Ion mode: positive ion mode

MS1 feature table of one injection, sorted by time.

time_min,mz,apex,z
8.23,145.935,1.4e1,-
8.29,250.168,2.1e1,-
8.30,228.192,5.1e1,-
8.30,102.017,1.6e1,-
8.32,130.009,1.7e1,-
8.34,128.954,5.6e1,-
8.34,250.170,2.0e1,-
8.36,139.989,1.7e1,-
8.37,143.959,1.6e1,-
8.37,111.524,1.3e1,-
8.40,156.972,1.8e1,-
8.40,115.966,1.7e1,-
8.44,141.965,4.2e1,-
8.45,115.970,2.0e1,-
8.45,241.871,1.4e1,-
8.46,130.007,1.7e1,-
8.46,1461.873,1.3e1,-
8.46,497.266,2.1e1,-
8.46,547.255,1.6e1,-
8.47,112.019,4.4e1,-
8.49,112.022,3.8e1,-
8.51,159.959,1.3e1,-
8.52,139.988,2.2e1,-
8.52,102.018,1.8e1,-
8.53,265.095,3.9e1,-
8.54,111.988,2.2e1,-
8.54,154.989,1.9e1,-
8.57,111.523,1.4e1,-
8.57,186.955,4.6e1,-
8.61,130.010,1.8e1,-
8.62,335.231,1.2e1,-
8.63,100.513,2.0e1,-
8.64,110.023,2.6e1,-
8.66,171.990,1.7e1,-
8.68,265.093,3.1e1,-
8.68,112.961,1.7e1,-
8.72,143.962,1.7e1,-
8.74,536.292,3.0e1,-
8.74,115.969,2.2e1,-
8.74,154.985,1.8e1,-
